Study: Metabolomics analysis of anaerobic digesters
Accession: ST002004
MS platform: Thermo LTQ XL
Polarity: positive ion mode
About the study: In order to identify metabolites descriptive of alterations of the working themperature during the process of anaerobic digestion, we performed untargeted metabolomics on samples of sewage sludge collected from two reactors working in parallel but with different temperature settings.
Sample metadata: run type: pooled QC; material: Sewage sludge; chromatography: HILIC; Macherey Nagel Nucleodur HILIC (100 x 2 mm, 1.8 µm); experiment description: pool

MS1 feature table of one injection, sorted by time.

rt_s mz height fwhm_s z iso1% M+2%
471 346.739 1.1e4 7 - - -
471 422.191 1.1e4 22 - - -
472 165.109 1.2e5 4 1 7 -
472 219.017 8.7e3 8 - - -
473 263.142 3.4e4 16 - - -
473 178.122 2.1e4 14 - - -
473 401.763 1.8e4 16 - - -
473 288.117 1.2e4 10 - - -
473 392.748 1.2e4 15 - - -
474 81.988 2.2e4 31 - - -
474 120.966 1.1e4 30 - - -
475 180.138 3.8e4 10 - - -
475 59.059 2.6e4 15 - - -
475 368.752 2.3e4 6 - - -
475 286.107 1.5e4 28 - - -
476 101.072 1.6e4 13 - - -
476 286.120 1.4e4 18 - - -
476 358.288 1.2e4 12 - - -
476 784.492 9.6e3 15 - - -
477 260.222 9.9e3 17 - - -
477 107.055 9.4e3 16 - - -
477 166.113 7.9e3 6 - - -
478 81.044 9.7e3 19 - - -
478 267.134 9.7e3 19 - - -
478 655.488 8.2e3 7 - - -
478 123.095 1.9e4 5 - - -
478 267.170 9.8e3 6 - - -
478 304.248 9.2e3 10 - - -
478 286.122 8.8e3 22 - - -
480 491.299 8.7e3 5 - - -
481 245.186 3.4e5 15 1 8 -
481 390.765 1.9e4 10 - - -
481 300.289 1.2e4 10 - - -
481 326.067 1.1e4 7 - - -
482 79.989 4.2e5 10 - - -
482 453.343 1.2e5 7 2 48 -
482 423.275 4.6e4 13 - - -
482 138.091 3.7e4 6 - - -
482 380.300 2.6e4 8 2 42 -
482 483.312 1.5e4 6 - - -
482 121.065 1.2e4 7 - - -
482 434.242 1.1e4 13 - - -
483 202.180 4.8e4 13 1 13 -
483 366.202 1.1e4 26 - - -
483 400.254 9.4e3 13 - - -
484 472.316 9.6e4 9 2 47 -
484 109.076 2.4e4 8 - - -
484 454.347 1.8e4 8 - - -
484 100.112 1.3e4 12 - - -
484 503.377 1.2e4 40 - - -
484 146.099 8.1e3 6 - - -
485 402.313 2.7e4 5 2 54 -
485 433.739 2.6e4 13 - - -
485 423.777 2.3e4 13 - - -
485 295.165 1.9e4 22 - - -
485 500.380 1.4e4 15 - - -
485 419.724 1.3e4 23 - - -
485 146.094 7.8e3 12 - - -
486 334.274 1.1e4 7 - - -
486 444.205 9.7e3 14 - - -
486 391.284 8.4e3 38 - - -
487 165.109 1.2e5 21 - - -
487 412.778 2.2e4 5 2 65 -
487 309.180 1.5e4 6 - - -
487 458.297 1.2e4 15 - - -
487 97.076 9.6e3 31 - - -
487 415.291 7.9e3 22 - - -
487 192.141 3.1e4 14 - - -
487 316.223 2.8e4 11 - - -
487 409.259 2.2e4 22 - - -
487 445.789 1.9e4 6 - - -
487 325.073 1.5e4 11 - - -
487 424.829 1.2e4 10 - - -
487 81.044 1.0e4 6 - - -
487 230.248 1.0e4 18 - - -
487 455.349 9.5e3 6 - - -
487 427.784 9.4e3 6 - - -
488 455.752 2.4e4 10 - - -
488 268.103 1.2e4 34 - - -
488 200.139 9.5e3 51 - - -
489 434.792 2.5e4 8 - - -
489 124.088 9.0e3 15 - - -
489 445.301 8.6e3 13 - - -
490 445.288 5.0e4 10 2 43 -
490 424.326 2.3e4 8 - - -
490 146.094 1.3e4 14 - - -
490 466.217 1.0e4 16 - - -
490 260.222 9.3e3 8 - - -
490 82.970 8.2e3 20 - - -
490 410.718 7.9e3 6 - - -
491 330.239 2.0e4 13 - - -
491 237.124 1.9e4 10 - - -
492 60.044 3.6e5 5 - - -
492 346.234 1.9e4 19 - - -
492 456.255 1.6e4 9 - - -
492 435.293 1.3e4 10 - - -
493 378.321 1.0e4 25 - - -
493 146.099 8.7e3 25 - - -
494 114.091 1.7e4 37 - - -
494 325.072 1.2e4 6 - - -
495 60.044 3.6e5 10 - - -
495 237.123 2.2e4 14 - - -
495 456.804 2.2e4 13 - - -
495 111.091 1.2e4 13 - - -
495 454.348 8.9e3 11 - - -
495 104.107 8.5e3 13 - - -
496 409.761 8.7e3 8 - - -
496 126.127 8.3e3 9 - - -
496 477.766 2.6e4 11 2 68 -
496 431.272 2.3e4 13 - - -
496 288.119 1.0e4 10 - - -
496 256.964 8.1e3 22 - - -
497 468.353 1.9e4 8 2 46 -
497 547.403 8.6e3 10 - - -
498 231.170 2.3e5 16 - - -
498 166.106 7.6e4 59 - - -
498 467.301 6.7e4 5 2 34 -
498 286.120 1.6e4 30 - - -
498 422.267 1.1e4 11 - - -
498 164.140 8.4e3 29 - - -
499 165.109 1.3e5 15 1 8 -
499 446.340 1.9e4 11 - - -
499 478.817 1.9e4 4 - - -
499 218.033 1.5e4 21 - - -
499 376.321 1.0e4 7 - - -
499 107.055 9.9e3 11 - - -
499 483.359 9.2e3 6 - - -
499 126.128 7.8e3 7 - - -
500 441.737 1.5e4 16 - - -
500 488.230 9.9e3 20 - - -
500 431.774 9.7e3 18 - - -
502 60.044 3.0e5 3 - - -
502 490.365 1.2e4 13 - - -
502 146.980 8.9e3 11 - - -
502 444.281 8.4e3 14 - - -
503 164.107 4.9e4 10 - - -
503 268.097 2.1e4 21 - - -
503 286.107 1.7e4 16 - - -
503 178.125 1.6e4 31 - - -
503 453.788 1.3e4 21 - - -
503 81.044 8.8e3 30 - - -
504 165.113 2.4e5 45 - - -
504 267.134 1.1e4 11 - - -
504 411.321 1.1e4 16 - - -
504 326.068 1.0e4 14 - - -
504 350.207 9.6e3 19 - - -
505 232.174 2.4e4 18 - - -
505 266.157 1.7e4 42 - - -
505 500.830 1.3e4 12 - - -
505 120.966 1.2e4 16 - - -
505 334.045 9.5e3 13 - - -
505 685.486 2.4e4 5 - - -
505 144.982 1.8e4 6 - - -
505 325.073 1.6e4 22 - - -
505 249.127 9.4e3 28 - - -
505 482.405 9.1e3 22 - - -
505 254.157 8.0e3 10 - - -
506 489.314 4.8e4 13 2 47 -
506 123.089 1.2e4 9 - - -
506 474.214 1.1e4 16 - - -
506 87.091 7.9e3 5 - - -
507 60.044 3.8e5 14 - - -
507 333.042 8.9e4 31 - - -
507 192.141 3.3e4 15 - - -
507 499.778 2.7e4 10 2 35 -
507 109.076 1.8e4 29 - - -
507 522.843 1.5e4 4 - - -
507 401.276 1.4e4 11 - - -
507 463.750 1.3e4 10 - - -
507 82.970 8.3e3 12 - - -
508 104.739 9.0e3 29 - - -
508 67.029 8.8e3 8 - - -
509 350.068 5.2e4 31 - - -
509 453.285 2.7e4 11 - - -
509 314.280 1.8e4 4 - - -
509 510.243 1.4e4 12 - - -
509 243.287 1.1e4 36 - - -
509 438.379 8.7e3 24 - - -
510 101.071 2.7e5 4 - - -
510 511.327 3.6e4 14 1 27 -
510 544.856 1.3e4 8 - - -
510 522.293 1.2e4 18 - - -
511 302.207 2.9e4 13 - - -
511 455.347 1.8e4 89 - - -
512 117.113 1.9e5 7 - - -
512 155.087 2.3e4 22 - - -
512 499.374 1.1e4 66 - - -
513 59.061 5.4e4 6 - - -
513 511.828 2.7e4 9 2 36 -
513 521.791 2.4e4 15 - - -
513 532.256 1.3e4 21 - - -
513 60.057 1.2e4 15 - - -
513 475.800 1.2e4 21 - - -
513 293.127 1.1e4 17 - - -
514 153.090 9.8e4 18 - - -
514 219.017 2.0e4 17 - - -
514 146.094 1.1e4 5 - - -
514 158.154 1.0e4 18 - - -
514 101.071 2.0e5 14 - - -
514 140.001 1.8e5 44 - - -
514 543.804 2.0e4 11 - - -
515 117.113 2.0e5 11 - - -
515 485.763 2.0e4 9 2 45 -
515 73.076 8.6e3 9 - - -
516 205.097 2.1e4 13 - - -
516 146.093 1.1e4 15 - - -
517 475.298 2.3e4 17 - - -
517 554.269 1.1e4 16 - - -
518 533.340 4.4e4 12 2 38 -
518 164.107 2.0e4 10 - - -
518 223.108 1.4e4 9 - - -
518 544.307 1.3e4 11 - - -
518 114.091 1.1e4 13 - - -
518 300.131 8.5e3 44 - - -
518 288.191 8.0e3 6 - - -
519 178.125 1.4e4 18 - - -
519 59.047 1.2e4 41 - - -
519 508.277 9.6e3 6 - - -
519 143.048 8.4e3 4 - - -
520 316.223 3.4e4 11 - - -
520 332.218 2.9e4 12 - - -
520 320.258 1.7e4 9 - - -
520 59.073 1.1e4 28 - - -
520 354.179 1.0e4 7 - - -
520 130.097 8.9e3 9 - - -
520 438.379 8.3e3 9 - - -
520 316.985 8.0e3 13 - - -
521 391.284 9.1e3 19 - - -
521 286.100 8.1e3 14 - - -
522 166.086 1.7e5 13 1 8 -
522 497.311 2.2e4 18 - - -
522 565.817 2.1e4 16 - - -
522 348.289 2.0e4 5 - - -
522 286.122 1.4e4 9 - - -
522 507.776 1.3e4 19 - - -
522 286.129 9.1e3 5 - - -
523 60.044 3.6e5 10 - - -
523 217.154 5.5e4 10 1 14 -
523 126.021 2.7e4 31 - - -
523 268.103 1.6e4 32 - - -
523 130.108 1.4e4 8 - - -
523 289.111 1.2e4 4 - - -
523 524.305 1.2e4 32 - - -
523 499.385 9.5e3 8 - - -
523 555.855 1.9e4 13 - - -
523 286.120 1.9e4 28 - - -
524 318.202 1.7e4 14 - - -
524 326.066 1.6e4 22 - - -
524 566.319 1.3e4 18 - - -
524 519.826 1.1e4 10 - - -
524 365.157 9.1e3 5 - - -
524 146.980 8.0e3 7 - - -
525 74.096 1.1e5 50 - - -
525 576.282 1.2e4 14 - - -
525 273.030 9.3e3 48 - - -
525 143.048 7.8e3 4 - - -
526 165.109 7.1e4 7 - - -
526 235.074 5.7e4 31 1 17 -
526 577.366 2.5e4 16 - - -
526 253.085 2.0e4 33 - - -
526 398.002 9.4e3 11 - - -
527 140.001 1.9e5 4 - - -
527 555.353 3.8e4 13 - - -
528 519.324 2.0e4 11 - - -
528 286.107 1.7e4 26 - - -
528 529.789 1.4e4 15 2 61 -
528 73.076 8.6e3 8 - - -
529 325.073 1.7e4 8 - - -
529 551.802 1.3e4 16 - - -
531 60.044 3.2e5 5 - - -
531 587.830 2.0e4 14 2 74 -
531 577.868 1.8e4 19 - - -
531 541.338 1.7e4 14 2 41 -
531 187.036 1.1e4 9 - - -
531 598.295 1.0e4 17 2 63 -
532 120.966 2.0e4 14 - - -
533 165.109 7.3e4 7 - - -
533 268.103 1.8e4 8 - - -
533 153.032 1.1e4 27 - - -
534 132.101 2.7e5 4 - - -
534 112.895 2.3e4 35 - - -
534 325.072 1.8e4 5 - - -
534 373.244 1.6e4 22 - - -
534 237.123 1.2e4 9 - - -
534 114.091 1.1e4 9 - - -
534 212.086 1.1e4 20 - - -
534 563.350 1.1e4 18 2 93 -
535 181.028 2.1e5 68 - - -
535 81.987 3.2e4 13 - - -
535 599.379 1.9e4 13 2 83 -
535 288.192 1.4e4 13 - - -
536 192.141 4.2e4 30 1 11 -
536 288.117 1.5e4 5 - - -
537 562.267 1.2e4 8 - - -
537 574.317 9.9e3 10 - - -
537 143.048 8.5e3 8 - - -
538 158.996 7.0e4 18 - - -
539 302.207 2.7e4 18 - - -
540 182.031 1.1e4 59 - - -
540 286.098 8.3e3 15 - - -
541 620.309 1.5e4 4 2 75 -
541 177.142 1.1e4 13 - - -
541 129.102 8.4e3 6 - - -
541 140.001 2.5e5 5 - - -
541 233.149 8.5e4 13 - - -
541 359.228 1.8e4 15 - - -
541 98.975 1.5e4 12 - - -
541 162.148 1.5e4 13 - - -
541 480.280 1.0e4 30 - - -
541 584.279 9.5e3 8 - - -
542 621.392 3.1e4 5 - - -
542 286.120 3.1e4 5 - - -
542 164.107 2.8e4 9 - - -
542 286.106 2.8e4 18 - - -
542 297.991 2.5e4 56 - - -
542 326.068 2.3e4 18 - - -
542 609.844 2.0e4 6 - - -
542 632.359 1.5e4 9 - - -
542 139.050 1.2e4 13 - - -
542 642.322 1.1e4 21 2 81 -
543 199.039 3.7e4 83 - - -
544 222.005 1.3e4 11 - - -
545 141.005 9.0e3 12 - - -
546 631.858 1.7e4 15 - - -
546 345.170 1.2e4 15 - - -
546 234.152 9.7e3 9 - - -
547 304.186 8.8e3 17 - - -
548 643.406 1.7e4 13 - - -
548 621.895 1.3e4 18 - - -
548 98.975 1.2e4 13 - - -
549 140.002 2.8e5 39 - - -
549 86.096 4.6e4 9 - - -
549 178.125 2.4e4 28 - - -
549 114.091 1.3e4 39 - - -
549 206.046 1.1e4 20 - - -
549 617.842 1.0e4 4 - - -
549 207.159 9.3e3 35 - - -
549 213.934 9.1e3 22 - - -
549 325.073 3.3e4 20 - - -
549 286.128 9.0e3 17 - - -
549 291.084 9.0e3 19 - - -
550 60.044 3.6e5 14 - - -
550 203.139 1.1e5 12 - - -
550 192.141 6.0e4 15 - - -
550 86.096 3.5e4 10 - - -
550 158.012 3.4e4 73 - - -
550 567.328 2.9e4 73 - - -
550 335.110 2.0e4 17 - - -
550 133.105 2.0e4 22 - - -
550 653.871 1.5e4 13 - - -
550 319.136 1.0e4 12 - - -
550 96.921 8.4e3 30 - - -
550 153.032 7.9e3 9 - - -
551 607.376 1.8e4 7 - - -
551 392.315 1.3e4 6 - - -
551 179.035 1.1e4 15 - - -
551 643.909 9.6e3 18 - - -
551 324.061 8.7e3 6 - - -
551 158.985 8.1e3 10 - - -
552 370.998 1.9e4 61 - - -
552 81.044 9.6e3 30 - - -
553 664.337 1.1e4 17 - - -
555 60.057 1.7e4 7 - - -
556 98.975 1.2e4 18 - - -
556 640.355 7.8e3 7 - - -
557 112.895 2.7e4 24 - - -
557 204.016 1.9e4 17 - - -
557 675.885 1.5e4 9 - - -
557 144.982 9.7e3 7 - - -
557 220.021 8.7e3 8 - - -
558 256.973 3.0e4 43 - - -
558 294.929 3.0e4 38 - - -
558 330.042 1.8e4 9 - - -
558 141.005 1.1e4 12 - - -
558 217.004 1.1e4 16 - - -
558 170.146 8.5e3 26 - - -
558 223.107 7.7e3 10 - - -
558 118.086 1.3e5 19 - - -
558 182.081 3.9e4 11 - - -
558 523.302 3.3e4 73 - - -
558 316.986 2.5e4 26 - - -
558 665.419 1.8e4 8 - - -
558 234.917 1.2e4 24 - - -
558 686.349 1.1e4 15 - - -
558 650.319 9.4e3 5 - - -
558 105.042 8.9e3 11 - - -
559 288.191 1.2e4 20 - - -
559 617.843 8.3e3 12 - - -
560 345.170 1.4e4 11 - - -
560 278.955 1.4e4 33 - - -
560 237.090 1.3e4 21 - - -
561 286.130 9.6e3 15 - - -
562 60.044 3.7e5 9 - - -
562 379.136 2.5e4 14 - - -
562 268.103 2.5e4 25 - - -
562 708.363 1.7e4 14 - - -
562 241.049 1.5e4 47 - - -
562 611.355 1.3e4 13 - - -
562 676.386 1.1e4 12 - - -
562 345.213 9.8e3 15 - - -
